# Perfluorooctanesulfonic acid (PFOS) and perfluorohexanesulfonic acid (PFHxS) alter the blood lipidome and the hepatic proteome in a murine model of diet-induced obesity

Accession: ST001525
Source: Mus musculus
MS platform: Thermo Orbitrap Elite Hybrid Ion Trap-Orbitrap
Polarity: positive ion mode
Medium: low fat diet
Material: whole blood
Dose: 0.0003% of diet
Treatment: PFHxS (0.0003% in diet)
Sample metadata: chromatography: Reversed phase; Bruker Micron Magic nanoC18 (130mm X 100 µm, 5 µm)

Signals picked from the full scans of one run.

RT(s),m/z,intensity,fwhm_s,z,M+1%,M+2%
2285,763.592,3.4e3,240,-,-,-
2285,546.079,2.4e3,200,-,-,-
2285,621.076,1.3e3,168,-,-,-
2285,783.165,1.2e3,77,-,-,-
2285,492.034,9.8e2,36,-,-,-
2285,699.407,9.2e2,38,-,-,-
2289,397.078,8.2e3,170,-,-,-
2289,394.162,1.7e3,16,-,-,-
2289,814.558,1.6e3,228,-,-,-
2289,736.575,1.3e3,196,-,-,-
2289,363.250,1.3e3,19,-,-,-
2289,423.311,1.2e3,50,-,-,-
2289,383.101,1.1e3,59,-,-,-
2291,563.089,8.0e3,155,1,37,22
2291,718.572,3.6e3,242,-,-,-
2291,744.588,2.7e3,224,1,53,-
2291,667.174,2.1e3,160,-,-,-
2291,474.076,1.7e3,143,-,-,-
2291,532.118,1.4e3,234,-,-,-
2291,743.955,1.2e3,26,-,-,-
2291,780.551,1.2e3,187,-,-,-
2291,507.329,1.0e3,20,-,-,-
2293,639.087,2.7e3,94,1,50,-
2293,655.380,1.3e3,47,-,-,-
2294,702.437,4.8e3,61,-,-,-
2294,771.339,3.4e3,7,-,-,-
2294,368.992,1.5e3,114,-,-,-
2294,503.148,1.3e3,14,-,-,-
2294,790.992,1.2e3,40,-,-,-
2294,812.541,1.2e3,38,-,-,-
2294,499.145,1.1e3,108,-,-,-
2294,677.916,9.2e2,34,-,-,-
2294,533.042,8.4e2,10,-,-,-
2296,435.211,3.1e3,10,-,-,-
2296,811.602,1.8e3,230,-,-,-
2296,1042.265,1.0e3,15,-,-,-
2299,658.913,2.9e3,52,2,55,-
2299,370.085,1.2e3,79,-,-,-
2299,688.938,1.2e3,38,-,-,-
2299,381.298,9.5e2,22,-,-,-
2299,479.333,7.4e2,16,-,-,-
2301,473.075,5.9e3,174,-,-,-
2301,702.940,3.7e3,52,2,45,-
2301,724.952,2.7e3,71,-,-,-
2301,703.212,2.2e3,209,1,69,-
2301,441.104,2.1e3,147,-,-,-
2301,367.085,1.8e3,21,-,-,-
2301,710.951,1.2e3,50,-,-,-
2301,680.393,1.2e3,30,-,-,-
2301,721.942,1.1e3,38,-,-,-
2301,699.930,1.0e3,22,-,-,-
2301,419.038,1.0e3,42,-,-,-
2301,718.536,9.6e2,81,-,-,-
2301,654.123,8.8e2,49,-,-,-
2301,677.895,8.0e2,16,-,-,-
2303,711.281,7.6e3,11,-,-,-
2303,494.323,6.5e3,56,1,30,-
2303,680.424,4.2e3,65,2,74,-
2303,636.398,3.5e3,56,2,75,-
2303,385.274,3.4e3,14,-,-,-
2303,746.464,3.2e3,47,2,84,-
2303,614.385,2.3e3,54,2,70,-
2303,768.477,1.9e3,52,2,113,-
2303,592.372,1.7e3,67,2,84,-
2303,790.491,1.2e3,46,-,-,-
2303,1001.572,1.2e3,61,-,-,-
2303,636.367,1.1e3,36,-,-,-
2303,732.964,1.1e3,35,-,-,-
2303,658.381,1.0e3,41,-,-,-
2306,476.313,5.7e3,54,1,24,-
2306,491.084,1.8e3,32,-,-,-
2306,549.056,1.2e3,205,-,-,-
2306,561.396,8.6e2,19,-,-,-
2310,746.604,4.6e3,255,1,50,-
2310,365.265,1.7e3,42,-,-,-
2310,369.989,1.2e3,97,-,-,-
2310,354.672,1.1e3,53,-,-,-
2310,1089.625,1.0e3,28,-,-,-
2314,707.167,8.3e3,248,1,51,36
2314,563.125,4.8e3,230,-,-,-
2314,788.612,4.3e3,63,1,62,-
2314,658.411,4.2e3,62,-,-,-
2314,524.273,2.9e3,22,-,-,-
2314,361.272,2.8e3,17,-,-,-
2314,603.155,2.1e3,201,1,46,-
2314,503.295,1.6e3,97,-,-,-
2314,719.576,1.6e3,236,-,-,-
2314,702.407,1.2e3,45,-,-,-
2314,724.420,1.1e3,32,-,-,-
2314,420.287,9.9e2,23,-,-,-
2314,437.326,9.3e2,19,-,-,-
2314,507.329,9.3e2,26,-,-,-
2316,381.101,1.3e4,16,1,14,-
2316,397.042,1.0e4,19,1,22,16
2316,784.585,6.3e3,233,-,-,-
2316,568.338,5.0e3,36,1,36,-
2316,810.599,3.4e3,230,-,-,-
2316,550.328,2.1e3,48,-,-,-
2316,703.423,1.2e3,43,-,-,-
2316,772.619,1.1e3,12,-,-,-
